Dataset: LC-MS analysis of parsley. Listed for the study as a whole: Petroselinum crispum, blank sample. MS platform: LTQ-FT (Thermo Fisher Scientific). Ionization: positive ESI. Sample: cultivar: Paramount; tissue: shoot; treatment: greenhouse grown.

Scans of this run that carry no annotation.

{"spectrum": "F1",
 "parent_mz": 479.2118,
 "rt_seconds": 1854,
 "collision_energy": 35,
 "mz_values": [461.215, 425.939, 263.841, 317.086, 299.180, 390.081, 262.810, 280.856, 408.057, 347.015, 174.919, 360.299, 176.180, 373.269, 443.303, 388.760, 447.284, 258.029],
 "intensity_values": [1000, 655, 346, 291, 178, 156, 137, 115, 110, 108, 90, 81, 78, 75, 75, 72, 69, 63]}

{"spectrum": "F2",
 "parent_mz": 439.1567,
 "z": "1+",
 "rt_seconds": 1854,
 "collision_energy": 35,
 "mz_values": [279.194, 423.367, 431.885, 363.957, 277.076, 381.098, 278.305, 397.234, 424.229, 432.878, 128.914, 350.736, 356.851, 326.281, 405.153, 319.055, 250.947, 406.311],
 "intensity_values": [1000, 795, 377, 264, 253, 236, 204, 202, 201, 175, 162, 145, 118, 107, 106, 99, 92, 88]}

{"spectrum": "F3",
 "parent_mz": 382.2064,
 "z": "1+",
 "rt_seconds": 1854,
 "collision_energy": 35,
 "mz_values": [221.025, 364.992, 293.958, 341.906, 336.925, 364.109, 203.864, 251.765, 248.031, 340.029, 267.014, 312.912, 347.361],
 "intensity_values": [1000, 930, 495, 477, 456, 436, 392, 345, 286, 285, 247, 187, 142]}

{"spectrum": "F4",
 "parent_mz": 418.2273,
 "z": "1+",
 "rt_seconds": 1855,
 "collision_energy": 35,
 "mz_values": [241.073, 239.144, 240.175, 402.871, 401.990, 273.078, 289.238, 258.093, 385.082, 254.215, 392.193, 133.140],
 "intensity_values": [1000, 792, 603, 229, 147, 52, 28, 25, 25, 23, 22, 21]}

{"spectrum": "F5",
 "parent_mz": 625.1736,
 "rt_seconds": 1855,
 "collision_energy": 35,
 "mz_values": [463.162, 283.154, 301.072, 284.219, 444.842],
 "intensity_values": [1000, 516, 500, 121, 29]}

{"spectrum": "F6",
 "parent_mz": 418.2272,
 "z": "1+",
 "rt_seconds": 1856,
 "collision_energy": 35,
 "mz_values": [239.069, 400.937],
 "intensity_values": [1000, 97]}

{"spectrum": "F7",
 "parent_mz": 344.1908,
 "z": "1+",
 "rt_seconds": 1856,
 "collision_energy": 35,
 "mz_values": [165.027, 326.755, 102.998, 325.783],
 "intensity_values": [1000, 263, 37, 30]}

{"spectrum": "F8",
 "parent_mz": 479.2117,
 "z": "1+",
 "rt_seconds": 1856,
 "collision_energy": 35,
 "mz_values": [425.869, 461.221, 264.033, 390.175, 408.098, 316.907, 262.890, 299.170, 347.103, 463.846, 389.405, 174.817, 257.311, 240.106, 281.213, 350.142, 414.242, 434.924],
 "intensity_values": [1000, 890, 435, 264, 240, 237, 202, 135, 118, 116, 100, 76, 72, 57, 54, 49, 47, 47]}

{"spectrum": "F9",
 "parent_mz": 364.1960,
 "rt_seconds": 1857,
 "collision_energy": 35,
 "mz_values": [346.239, 338.805, 202.100, 328.390, 179.062, 308.341, 149.120, 209.011, 280.960, 232.187, 277.919, 320.257, 130.047, 318.118, 228.273, 297.059],
 "intensity_values": [1000, 337, 203, 187, 149, 128, 128, 126, 92, 86, 86, 80, 71, 68, 56, 52]}

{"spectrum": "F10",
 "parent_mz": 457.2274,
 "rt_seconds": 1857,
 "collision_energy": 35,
 "mz_values": [439.243, 295.261, 421.159, 413.310, 289.119, 324.955, 281.199, 440.231, 319.268, 447.765, 423.251, 350.141, 408.657, 389.920, 371.991, 304.252, 425.738, 347.820],
 "intensity_values": [1000, 684, 674, 669, 639, 580, 495, 473, 455, 367, 323, 260, 242, 241, 214, 202, 160, 154]}

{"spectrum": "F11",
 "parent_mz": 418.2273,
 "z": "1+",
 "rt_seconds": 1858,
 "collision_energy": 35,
 "mz_values": [239.112, 400.984],
 "intensity_values": [1000, 93]}

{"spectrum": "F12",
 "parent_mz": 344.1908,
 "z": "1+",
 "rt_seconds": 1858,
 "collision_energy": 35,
 "mz_values": [164.957, 326.764, 326.041, 103.017],
 "intensity_values": [1000, 255, 50, 37]}

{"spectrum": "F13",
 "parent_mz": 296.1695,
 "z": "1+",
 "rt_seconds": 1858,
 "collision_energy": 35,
 "mz_values": [278.089, 250.040, 236.128, 206.131, 281.256, 226.112, 146.003, 135.123, 148.069, 272.997, 252.262, 279.114, 179.167, 224.286, 215.164, 258.316, 198.026, 162.170],
 "intensity_values": [1000, 977, 344, 224, 152, 142, 139, 137, 130, 114, 107, 105, 97, 82, 78, 75, 75, 69]}

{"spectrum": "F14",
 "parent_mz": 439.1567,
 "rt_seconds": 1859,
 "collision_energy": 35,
 "mz_values": [277.201, 421.366, 276.138, 275.109, 430.240, 429.375, 395.071, 267.035, 378.040, 177.097, 379.333, 293.136, 202.985, 317.695, 265.264, 201.224, 281.032, 300.269],
 "intensity_values": [1000, 400, 372, 222, 212, 115, 83, 59, 58, 56, 52, 51, 50, 45, 42, 36, 35, 31]}

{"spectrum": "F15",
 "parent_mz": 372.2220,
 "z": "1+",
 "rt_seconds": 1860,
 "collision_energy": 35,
 "mz_values": [165.069, 133.093],
 "intensity_values": [1000, 29]}

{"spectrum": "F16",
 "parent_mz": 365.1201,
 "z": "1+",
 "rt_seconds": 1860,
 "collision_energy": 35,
 "mz_values": [347.081, 202.946, 310.847, 319.226, 294.188, 275.075, 131.102, 304.239, 350.017, 166.905, 179.872, 328.283, 320.210, 299.898, 201.174, 145.123, 188.950, 146.963],
 "intensity_values": [1000, 882, 867, 537, 291, 288, 264, 223, 223, 212, 199, 184, 163, 139, 123, 121, 121, 113]}

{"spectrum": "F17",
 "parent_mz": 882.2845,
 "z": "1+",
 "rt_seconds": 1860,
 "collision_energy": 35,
 "mz_values": [752.345, 531.026, 684.381, 624.135, 418.956, 384.038],
 "intensity_values": [1000, 495, 493, 429, 333, 237]}

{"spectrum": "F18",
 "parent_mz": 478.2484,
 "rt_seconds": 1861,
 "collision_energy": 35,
 "mz_values": [424.943, 262.911, 407.062, 460.213, 389.205, 175.050, 239.052, 165.057, 442.311, 316.117, 371.137],
 "intensity_values": [1000, 818, 376, 343, 229, 215, 93, 53, 37, 23, 20]}

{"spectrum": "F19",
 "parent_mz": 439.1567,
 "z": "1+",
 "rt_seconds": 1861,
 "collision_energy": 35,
 "mz_values": [276.164, 277.196, 275.048, 430.037, 378.261, 421.277, 395.131, 420.187, 392.153, 272.812, 394.235, 374.344, 422.241, 257.294, 317.061, 379.292, 416.814, 392.941],
 "intensity_values": [1000, 846, 619, 593, 492, 458, 356, 303, 209, 198, 172, 124, 115, 111, 98, 92, 89, 86]}

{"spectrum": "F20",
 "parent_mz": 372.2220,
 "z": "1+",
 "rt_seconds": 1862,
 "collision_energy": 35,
 "mz_values": [165.015, 133.061],
 "intensity_values": [1000, 42]}

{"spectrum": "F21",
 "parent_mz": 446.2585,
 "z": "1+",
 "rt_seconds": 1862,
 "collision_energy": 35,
 "mz_values": [239.173, 133.095],
 "intensity_values": [1000, 31]}

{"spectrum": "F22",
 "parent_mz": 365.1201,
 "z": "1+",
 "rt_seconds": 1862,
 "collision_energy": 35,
 "mz_values": [347.204, 319.038, 203.051, 280.968, 321.017, 274.985, 356.062, 342.725, 333.726, 293.068, 290.679, 304.935, 185.183, 307.183, 294.233, 201.924, 235.855, 132.017],
 "intensity_values": [1000, 732, 454, 273, 212, 202, 193, 176, 161, 147, 146, 146, 135, 134, 126, 125, 124, 90]}

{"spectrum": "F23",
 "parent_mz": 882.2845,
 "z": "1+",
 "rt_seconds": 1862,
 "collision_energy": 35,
 "mz_values": [828.064, 770.224, 720.170, 748.065, 650.685, 558.259],
 "intensity_values": [1000, 601, 562, 514, 420, 357]}

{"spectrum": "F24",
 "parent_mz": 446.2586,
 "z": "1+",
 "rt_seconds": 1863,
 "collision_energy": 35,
 "mz_values": [239.152, 133.106],
 "intensity_values": [1000, 30]}

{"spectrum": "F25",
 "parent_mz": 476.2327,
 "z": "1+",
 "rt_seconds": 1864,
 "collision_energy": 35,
 "mz_values": [424.935, 262.929, 460.201, 407.228, 389.019, 175.114, 239.116, 165.067, 166.086, 328.980, 346.217],
 "intensity_values": [1000, 684, 284, 236, 179, 170, 68, 39, 28, 23, 20]}

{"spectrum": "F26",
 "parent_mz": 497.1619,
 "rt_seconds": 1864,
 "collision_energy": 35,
 "mz_values": [335.266, 479.236, 336.247, 488.458, 439.288, 487.517, 484.363, 320.345, 464.282, 478.541, 186.987],
 "intensity_values": [1000, 178, 101, 69, 55, 39, 25, 25, 24, 23, 21]}

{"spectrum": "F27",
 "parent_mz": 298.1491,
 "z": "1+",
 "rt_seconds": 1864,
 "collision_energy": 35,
 "mz_values": [280.940, 280.100, 252.105, 135.862, 289.057, 163.053, 240.085, 238.271, 100.996, 242.174, 130.012, 253.167, 254.063],
 "intensity_values": [1000, 345, 147, 124, 47, 37, 36, 27, 23, 22, 21, 21, 20]}

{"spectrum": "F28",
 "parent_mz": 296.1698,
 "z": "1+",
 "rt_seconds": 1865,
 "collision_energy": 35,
 "mz_values": [278.061, 250.081, 268.057, 272.874, 218.117, 269.169, 236.110, 232.159, 208.077, 238.110, 255.061, 279.044, 208.900, 116.910, 247.786, 254.148, 206.151, 250.985],
 "intensity_values": [1000, 776, 212, 172, 160, 148, 145, 145, 123, 105, 104, 99, 95, 80, 75, 73, 62, 61]}

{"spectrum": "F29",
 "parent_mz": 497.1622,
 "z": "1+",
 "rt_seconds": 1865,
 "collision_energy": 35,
 "mz_values": [335.160, 479.301, 336.259, 461.178],
 "intensity_values": [1000, 78, 64, 22]}

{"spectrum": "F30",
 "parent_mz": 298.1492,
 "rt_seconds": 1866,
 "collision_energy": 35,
 "mz_values": [280.764, 252.161, 118.904, 136.046, 279.869, 238.059, 162.956, 279.204, 253.134],
 "intensity_values": [1000, 140, 136, 72, 54, 45, 34, 28, 27]}
